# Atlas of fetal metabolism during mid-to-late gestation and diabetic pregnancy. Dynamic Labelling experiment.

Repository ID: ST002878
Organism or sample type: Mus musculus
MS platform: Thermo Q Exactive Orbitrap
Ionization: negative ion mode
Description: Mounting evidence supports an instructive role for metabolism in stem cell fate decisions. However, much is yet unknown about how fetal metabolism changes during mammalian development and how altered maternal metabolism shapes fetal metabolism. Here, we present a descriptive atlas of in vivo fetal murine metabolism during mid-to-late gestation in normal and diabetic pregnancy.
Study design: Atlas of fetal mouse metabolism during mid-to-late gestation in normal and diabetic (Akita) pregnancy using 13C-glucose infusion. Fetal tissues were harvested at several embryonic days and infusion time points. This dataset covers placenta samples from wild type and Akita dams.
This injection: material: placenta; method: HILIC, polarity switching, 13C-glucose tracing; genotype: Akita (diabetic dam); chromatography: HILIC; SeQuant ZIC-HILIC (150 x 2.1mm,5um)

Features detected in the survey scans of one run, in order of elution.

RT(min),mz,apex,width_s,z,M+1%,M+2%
3.97,393.955,1.9e4,104,-,-,-
3.97,123.001,1.9e4,23,-,-,-
3.97,175.011,1.1e4,17,-,-,-
3.97,255.980,1.0e4,30,-,-,-
3.97,522.803,1.0e4,20,-,-,-
3.97,295.973,9.2e3,20,-,-,-
3.97,227.164,8.7e3,17,-,-,-
4.03,166.006,1.6e5,26,1,7,-
4.03,189.086,7.1e4,20,-,-,-
4.03,195.043,6.6e4,17,-,-,-
4.03,194.001,5.2e4,26,-,-,-
4.03,296.099,3.2e4,33,-,-,-
4.03,110.023,3.0e4,40,-,-,-
4.03,200.055,2.6e4,23,-,-,-
4.03,196.071,2.4e4,23,-,-,-
4.03,176.055,1.8e4,20,-,-,-
4.03,281.017,1.4e4,17,-,-,-
4.03,173.956,9.1e3,30,-,-,-
4.03,131.033,8.4e3,27,-,-,-
4.08,245.076,1.1e5,23,-,-,-
4.08,253.075,7.7e4,23,-,-,-
4.08,198.112,5.6e4,30,-,-,-
4.08,310.095,3.2e4,37,-,-,-
4.08,253.049,2.0e4,20,-,-,-
4.08,408.932,1.8e4,17,-,-,-
4.08,267.059,1.8e4,20,-,-,-
4.08,411.125,1.5e4,33,-,-,-
4.08,135.064,1.4e4,17,-,-,-
4.08,244.092,1.4e4,27,-,-,-
4.08,209.053,1.2e4,20,-,-,-
4.08,170.044,1.1e4,20,-,-,-
4.08,190.070,1.1e4,30,-,-,-
4.08,153.029,1.1e4,17,-,-,-
4.14,279.038,1.3e5,23,1,10,36
4.14,197.004,1.1e5,20,-,-,-
4.14,262.976,5.3e4,20,-,-,-
4.14,206.005,4.9e4,20,-,-,-
4.14,302.968,4.2e4,17,-,-,-
4.14,236.997,3.7e4,20,-,-,-
4.14,134.022,3.6e4,20,-,-,-
4.14,144.029,3.2e4,23,-,-,-
4.14,384.914,2.9e4,20,-,-,-
4.14,92.024,2.7e4,26,-,-,-
4.14,404.129,2.4e4,17,-,-,-
4.14,324.073,2.3e4,17,-,-,-
4.14,91.038,2.3e4,23,-,-,-
4.14,368.940,2.0e4,17,-,-,-
4.14,135.025,2.0e4,13,-,-,-
4.14,220.007,1.8e4,17,-,-,-
4.14,447.207,1.8e4,33,-,-,-
4.14,254.963,1.7e4,13,-,-,-
4.14,424.906,1.7e4,17,-,-,-
4.14,174.039,1.6e4,20,-,-,-
4.14,311.969,1.5e4,13,-,-,-
4.14,139.050,1.3e4,30,-,-,-
4.14,221.978,1.3e4,17,-,-,-
4.19,172.985,1.2e5,23,-,-,-
4.19,136.027,6.8e4,23,-,-,-
4.19,293.050,6.6e4,13,-,-,-
4.19,278.950,5.9e4,23,-,-,-
4.19,212.978,3.8e4,23,-,-,-
4.19,318.942,3.6e4,20,-,-,-
4.19,192.988,3.3e4,17,-,-,-
4.19,318.080,3.2e4,13,-,-,-
4.19,126.018,3.0e4,23,-,-,-
4.19,182.011,3.0e4,20,-,-,-
4.19,82.028,2.1e4,80,-,-,-
4.19,118.039,2.1e4,149,-,-,-
4.19,214.970,2.0e4,13,-,-,-
4.19,137.023,1.9e4,33,-,-,-
4.19,304.065,1.7e4,13,-,-,-
4.19,281.053,1.7e4,20,-,-,-
4.19,346.117,1.6e4,13,-,-,-
4.19,122.023,8.5e3,33,-,-,-
4.25,160.060,1.5e5,20,1,7,-
4.25,190.049,1.4e5,20,-,-,-
4.25,187.071,1.1e5,30,-,-,-
4.25,144.044,9.3e4,20,-,-,-
4.25,74.023,8.8e4,30,-,-,-
4.25,207.076,6.0e4,20,-,-,-
4.25,313.137,5.5e4,13,-,-,-
4.25,168.026,4.9e4,23,-,-,-
4.25,218.019,3.9e4,13,-,-,-
4.25,219.097,3.0e4,37,-,-,-
4.25,288.107,2.6e4,13,-,-,-
4.25,104.034,2.6e4,23,-,-,-
4.25,117.054,2.5e4,69,-,-,-
4.25,166.045,2.5e4,71,-,-,-
4.25,346.055,1.9e4,20,-,-,-
4.25,176.001,1.5e4,13,-,-,-
4.25,334.916,1.2e4,17,-,-,-
4.25,294.924,1.2e4,17,-,-,-
4.25,208.019,1.2e4,17,-,-,-
4.25,138.054,1.1e4,37,-,-,-
4.25,185.055,9.1e3,16,-,-,-
4.30,116.034,1.5e5,27,-,-,-
4.30,188.044,5.5e4,20,-,-,-
4.30,130.090,5.2e4,35,-,-,-
4.30,226.082,2.9e4,20,-,-,-
4.30,176.070,2.7e4,23,-,-,-
